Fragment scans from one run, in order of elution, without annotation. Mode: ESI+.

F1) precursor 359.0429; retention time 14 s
m/z,relative abundance
96.9207,0.05
106.9487,0.03
132.0028,0.03
199.9874,0.04
204.0215,0.05
216.9233,0.03
269.0480,0.21
271.0651,0.03
301.0338,0.14
359.0426,1.00

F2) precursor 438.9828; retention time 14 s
m/z,relative abundance
80.9497,0.06
134.0168,0.05
207.0119,0.06
244.8668,0.05
256.8177,0.04
335.0192,0.06
381.0215,0.23
396.9889,0.09
403.0089,1.00
404.0038,0.12

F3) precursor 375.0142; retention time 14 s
m/z,relative abundance
80.9457,0.14
96.9200,0.06
194.9578,0.10
198.8641,0.07
199.0693,0.05
219.0856,0.06
258.8186,0.05
259.0322,0.05
285.0220,0.07
375.0172,1.00

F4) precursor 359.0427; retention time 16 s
m/z,relative abundance
138.0522,0.02
199.9891,0.03
204.0204,0.03
255.0318,0.06
257.0460,0.04
269.0460,0.12
271.0648,0.03
301.0373,0.06
315.0529,0.03
359.0431,1.00

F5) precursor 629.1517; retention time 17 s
m/z,relative abundance
204.0224,0.02
315.0812,0.14
337.0614,1.00
338.0626,0.13
629.1526,0.08

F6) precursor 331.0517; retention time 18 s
m/z,relative abundance
161.0401,0.05
207.0438,0.03
222.0818,0.03
225.0536,0.09
243.0641,0.10
261.0808,0.03
269.0378,0.05
287.0556,0.24
305.0630,0.18
331.0518,1.00

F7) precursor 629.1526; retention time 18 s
m/z,relative abundance
315.0794,0.12
316.0815,0.02
337.0615,1.00
338.0637,0.11
339.0686,0.02
629.1508,0.10

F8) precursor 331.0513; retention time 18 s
m/z,relative abundance
121.0082,0.03
168.1229,0.03
207.0442,0.03
211.0654,0.04
225.0562,0.06
261.0786,0.07
287.0521,0.17
288.0503,0.04
305.0654,0.16
331.0520,1.00

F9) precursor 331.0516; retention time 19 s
m/z,relative abundance
183.0468,0.06
207.0408,0.05
211.0660,0.04
225.0563,0.08
243.0653,0.11
269.0452,0.06
287.0518,0.15
305.0624,0.18
314.1371,0.04
331.0515,1.00

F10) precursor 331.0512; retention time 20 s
m/z,relative abundance
169.0308,0.05
181.0643,0.05
199.0737,0.06
242.9996,0.05
243.0588,0.05
266.9737,0.05
269.0473,0.06
287.0546,0.18
305.0610,0.06
331.0551,1.00

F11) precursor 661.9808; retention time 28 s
m/z,relative abundance
176.0694,0.07
203.0521,0.07
315.0837,0.19
478.9954,0.07
494.7115,0.08
505.0972,0.07
577.0491,0.09
659.9851,1.00
660.2773,0.07
661.9810,0.11

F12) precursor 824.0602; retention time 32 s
m/z,relative abundance
96.9221,0.07
139.9169,0.06
203.0543,0.24
220.0665,0.06
644.0140,1.00
645.0095,0.12
689.0892,0.08
698.8880,0.06
725.0400,0.06
728.0250,0.07

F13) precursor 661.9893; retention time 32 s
m/z,relative abundance
203.0491,0.16
359.0432,0.13
368.9954,0.09
403.0343,0.09
407.1908,0.12
442.8786,0.10
457.9457,0.09
622.0224,0.11
622.0746,0.09
659.9863,1.00

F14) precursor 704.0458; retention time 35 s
m/z,relative abundance
133.0949,0.03
134.9985,0.03
247.0868,0.03
315.0759,0.04
440.0365,0.03
517.9931,0.03
540.9842,0.03
643.9547,0.07
644.0099,1.00
645.0012,0.13

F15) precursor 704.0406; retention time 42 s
m/z,relative abundance
143.0543,0.05
431.9427,0.03
534.6417,0.03
552.7835,0.06
579.8417,0.04
643.9673,0.32
644.0135,1.00
644.0745,0.06
645.0219,0.12
646.0137,0.08

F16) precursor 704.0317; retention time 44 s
m/z,relative abundance
85.0869,0.03
292.8910,0.03
362.9489,0.04
410.7811,0.04
592.9312,0.03
601.8845,0.03
602.0209,0.06
620.9854,0.04
644.0109,1.00
645.0199,0.14

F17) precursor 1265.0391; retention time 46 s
m/z,relative abundance
158.9660,0.12
644.0095,1.00
645.0144,0.08
754.9111,0.08
852.0125,0.09
933.3950,0.09
1066.6404,0.09
1088.5092,0.11
1094.4830,0.07
1211.7888,0.09

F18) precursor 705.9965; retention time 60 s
m/z,relative abundance
84.0824,0.06
271.9746,0.03
289.9120,0.04
376.9755,0.05
617.9390,0.05
643.9274,0.10
644.0095,1.00
645.0150,0.31
685.9708,0.05
705.9874,0.13

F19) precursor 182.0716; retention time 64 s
m/z,relative abundance
95.9771,0.28
97.9683,0.45
97.9883,0.22
138.0648,0.45
159.9734,0.14
163.0622,0.09
182.0755,1.00

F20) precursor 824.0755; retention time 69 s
m/z,relative abundance
201.0420,0.11
203.0568,0.07
534.8070,0.08
629.7814,0.08
644.0026,1.00
645.0045,0.08
711.8706,0.08
737.7743,0.11
747.0144,0.11
820.2340,0.08

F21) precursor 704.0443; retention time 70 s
m/z,relative abundance
324.9163,0.04
348.8877,0.04
361.0106,0.04
490.9329,0.04
524.7924,0.04
574.9485,0.04
602.0177,0.07
642.6741,0.04
644.0100,1.00
645.0187,0.23

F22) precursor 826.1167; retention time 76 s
m/z,relative abundance
80.9461,0.09
188.0688,0.15
205.1039,0.20
249.0595,0.16
546.9327,0.09
622.0282,1.00
623.0432,0.25
644.0063,0.16
657.8350,0.13
763.8888,0.13

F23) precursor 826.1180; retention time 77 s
m/z,relative abundance
188.0674,0.27
205.0982,0.21
206.0997,0.06
209.1110,0.05
622.0291,1.00
623.0287,0.07
624.0382,0.05
644.0324,0.15
668.8251,0.05
713.0407,0.05

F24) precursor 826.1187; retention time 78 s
m/z,relative abundance
188.0694,0.17
205.0981,0.48
269.9365,0.05
540.0029,0.05
609.5076,0.04
622.0330,1.00
623.0243,0.18
644.0289,0.08
701.0667,0.05
718.5023,0.05

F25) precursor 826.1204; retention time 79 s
m/z,relative abundance
188.0722,0.15
204.0718,0.05
205.0985,0.27
435.9793,0.04
479.5026,0.04
540.0099,0.05
621.9688,0.06
622.0283,1.00
623.0315,0.20
624.0505,0.06

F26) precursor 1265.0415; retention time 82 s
m/z,relative abundance
203.0468,0.06
385.0465,0.05
644.0073,1.00
645.0044,0.18
976.8903,0.07
1064.4819,0.06
1093.9089,0.11
1152.3687,0.06
1191.9730,0.05
1225.4927,0.09

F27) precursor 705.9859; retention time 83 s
m/z,relative abundance
186.0200,0.04
465.9174,0.04
547.5009,0.03
605.1464,0.04
643.1720,0.03
644.0085,1.00
645.0074,0.16
648.9650,0.04
662.4702,0.04
705.9855,0.14

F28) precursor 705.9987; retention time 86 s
m/z,relative abundance
250.0642,0.03
506.0919,0.02
598.0764,0.03
602.0418,0.03
622.0151,0.02
643.8774,0.03
644.0104,1.00
645.0118,0.18
648.2886,0.03
649.9191,0.02

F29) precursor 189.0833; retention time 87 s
m/z,relative abundance
115.0417,0.03
117.0716,0.03
118.0643,0.11
143.0732,0.07
144.0803,0.31
145.0798,0.03
146.0290,0.03
146.0594,1.00
147.0648,0.07
172.0631,0.03

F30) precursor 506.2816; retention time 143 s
m/z,relative abundance
85.0476,0.26
175.1287,0.30
445.9024,0.28
450.2552,0.36
459.2478,0.52
464.8963,0.33
488.3192,0.30
498.5229,0.27
501.7859,0.26
506.2831,1.00

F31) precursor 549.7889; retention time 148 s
m/z,relative abundance
110.0703,0.17
159.0896,0.13
175.1147,0.10
195.0860,0.10
208.0031,0.10
251.1278,0.12
270.1175,0.10
447.9319,0.10
463.7328,0.11
549.7866,1.00

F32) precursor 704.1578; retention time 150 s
m/z,relative abundance
173.1317,0.06
204.0857,0.07
228.1323,0.13
273.9181,0.07
274.0899,0.24
584.6284,0.06
593.0446,0.07
644.0111,1.00
645.0143,0.23
667.3381,0.05

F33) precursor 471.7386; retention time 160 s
m/z,relative abundance
86.0964,1.00
87.0958,0.31
110.0701,0.25
132.1018,0.97
138.0677,0.29
245.1826,0.30
324.1456,0.29
369.9874,0.31
394.8829,0.25
453.3460,0.47

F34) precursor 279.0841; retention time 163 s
m/z,relative abundance
194.9950,0.06
219.0758,0.12
227.0579,0.05
229.0896,0.09
232.0949,0.07
236.9310,0.10
261.0731,0.17
262.0629,0.04
271.0705,0.07
279.0866,1.00

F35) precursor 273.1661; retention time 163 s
m/z,relative abundance
178.9390,0.10
212.9817,0.07
240.1035,0.06
273.1666,1.00

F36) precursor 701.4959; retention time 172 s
m/z,relative abundance
254.8194,0.04
370.8255,0.05
484.8973,0.04
542.7105,0.04
574.9233,0.06
641.3329,0.04
644.0140,1.00
645.0164,0.14
645.9162,0.05
701.4954,0.81

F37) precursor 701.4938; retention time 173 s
m/z,relative abundance
312.8570,0.03
347.0227,0.03
485.8342,0.03
532.4019,0.05
534.8594,0.03
644.0091,0.84
645.0045,0.11
645.9944,0.05
646.0343,0.03
701.4971,1.00

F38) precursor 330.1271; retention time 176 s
m/z,relative abundance
127.1078,0.13
149.0684,0.41
151.0965,0.16
182.0630,0.53
203.9958,0.15
278.1999,0.13
280.1014,0.12
314.0857,0.21
328.1131,0.96
330.1306,1.00

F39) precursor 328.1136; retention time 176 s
m/z,relative abundance
149.0210,0.03
153.9187,0.04
255.1111,0.10
269.1324,0.08
306.9736,0.03
311.0720,0.07
312.0789,0.04
313.0840,0.04
326.1138,0.04
328.1119,1.00

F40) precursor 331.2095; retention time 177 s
m/z,relative abundance
150.0887,0.15
169.1001,0.05
181.0635,0.06
226.0712,0.07
255.1096,0.18
283.1059,0.10
301.1100,0.05
328.1109,0.08
329.1140,0.32
331.2064,1.00

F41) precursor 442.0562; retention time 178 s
m/z,relative abundance
151.1006,0.10
174.0932,0.09
182.0622,1.00
183.0662,0.08
184.0531,0.10
260.9066,0.09
282.9323,0.09
285.0566,0.09
296.1312,0.11
402.8867,0.09

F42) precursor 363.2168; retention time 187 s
m/z,relative abundance
120.0802,0.24
121.0624,0.61
149.0708,0.34
150.0914,0.36
168.0954,0.20
169.0973,0.14
214.0505,0.22
268.1777,0.17
298.1514,0.33
363.2187,1.00

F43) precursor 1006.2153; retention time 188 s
m/z,relative abundance
311.0040,0.06
331.1705,0.07
508.7342,0.07
620.8444,0.06
644.0120,1.00
645.0076,0.22
741.1045,0.06
945.8810,0.06
970.9510,0.08
1001.3574,0.06

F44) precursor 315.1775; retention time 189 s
m/z,relative abundance
122.9839,0.11
194.8343,0.10
218.9685,0.15
228.1898,0.10
252.0472,0.12
253.1390,0.15
268.9153,0.15
269.1380,0.14
313.1602,0.12
315.1781,1.00

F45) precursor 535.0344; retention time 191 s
m/z,relative abundance
188.0725,0.11
189.0833,0.10
265.1426,0.12
301.9806,0.23
319.9957,0.12
348.9729,0.44
427.0179,0.09
430.9406,0.13
489.1947,0.09
535.0316,1.00

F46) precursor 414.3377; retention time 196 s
m/z,relative abundance
162.0452,0.06
216.0358,0.06
269.0382,0.08
313.1939,0.08
352.8546,0.06
355.0969,0.07
380.0767,0.06
391.1317,0.13
391.2587,0.07
414.3344,1.00

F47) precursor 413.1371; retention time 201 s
m/z,relative abundance
128.0598,0.09
142.9382,1.00
144.9313,0.09
182.1080,0.08
228.9708,0.10
237.1569,0.08
260.9142,0.08
354.3369,0.08
373.1546,0.09
411.1928,0.10

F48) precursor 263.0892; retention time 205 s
m/z,relative abundance
134.9975,0.10
182.0347,0.10
208.9940,0.11
210.1159,0.06
245.0703,0.08
259.0220,0.08
263.0899,1.00

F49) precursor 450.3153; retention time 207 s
m/z,relative abundance
123.1219,0.13
135.1187,0.12
198.1120,0.12
296.2082,0.15
321.2542,0.30
339.2731,0.19
411.7329,0.12
412.2783,0.14
414.3012,1.00
415.2998,0.31

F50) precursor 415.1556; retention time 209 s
m/z,relative abundance
142.9042,0.11
142.9388,1.00
143.0656,0.11
163.0613,0.14
210.1127,0.13
215.1794,0.16
254.0806,0.10
336.4003,0.10
342.2633,0.11
356.1787,0.13

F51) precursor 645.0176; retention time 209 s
m/z,relative abundance
163.0541,0.33
234.8708,0.35
280.8386,0.37
335.1228,0.38
493.1880,0.33
539.2447,0.38
550.3232,0.31
553.3320,0.36
600.0386,0.45
645.0103,1.00

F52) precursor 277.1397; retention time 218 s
m/z,relative abundance
135.1157,0.07
275.2729,0.10
277.1388,1.00

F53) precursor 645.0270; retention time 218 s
m/z,relative abundance
162.1389,0.95
266.1480,0.81
283.0514,0.81
433.3305,0.78
474.9157,0.76
477.9797,0.81
519.8485,0.84
534.5363,0.89
540.0361,0.86
602.7953,1.00

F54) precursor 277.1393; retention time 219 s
m/z,relative abundance
91.9834,0.06
154.9395,0.05
194.8607,0.06
201.0432,0.03
215.8605,0.07
249.9171,0.03
275.1037,0.04
275.1663,0.04
275.2790,0.11
277.1399,1.00

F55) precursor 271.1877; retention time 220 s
m/z,relative abundance
151.1112,0.10
156.1029,0.06
201.0127,0.09
208.0002,0.06
211.0418,0.03
225.1871,0.06
240.2339,0.09
255.1233,0.06
256.2643,0.10
271.1888,1.00

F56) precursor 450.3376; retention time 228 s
m/z,relative abundance
196.1923,0.05
203.1764,0.05
229.1593,0.06
306.1987,0.09
322.2539,0.06
339.2708,0.23
414.1321,0.05
414.3004,1.00
415.3051,0.25
432.3114,0.08

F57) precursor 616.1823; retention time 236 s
m/z,relative abundance
164.9566,0.34
331.9564,0.87
336.9485,0.29
393.9687,0.53
395.9758,0.33
415.9771,0.71
441.0353,0.30
540.0304,0.32
557.1605,0.72
616.1752,1.00

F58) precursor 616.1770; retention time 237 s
m/z,relative abundance
226.9759,0.12
269.9315,0.11
309.9497,0.18
311.9459,0.17
329.9501,0.16
336.9574,0.12
393.9668,0.26
432.8853,0.12
539.9979,0.28
616.1789,1.00

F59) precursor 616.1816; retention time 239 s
m/z,relative abundance
137.0966,0.48
248.9136,0.32
306.9324,0.33
331.9561,0.47
457.9841,0.56
477.9879,0.75
540.0132,1.00
542.1339,0.40
557.1630,0.42
558.0242,0.39

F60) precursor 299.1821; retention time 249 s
m/z,relative abundance
212.1358,0.11
225.1016,0.12
234.8671,0.11
239.1336,0.09
271.1344,0.09
279.2273,0.10
280.2495,0.08
284.1041,0.06
295.0115,0.08
299.1832,1.00

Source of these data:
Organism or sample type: Homo sapiens
Instrument: maXis
Project: DrugMetabolism
Tags: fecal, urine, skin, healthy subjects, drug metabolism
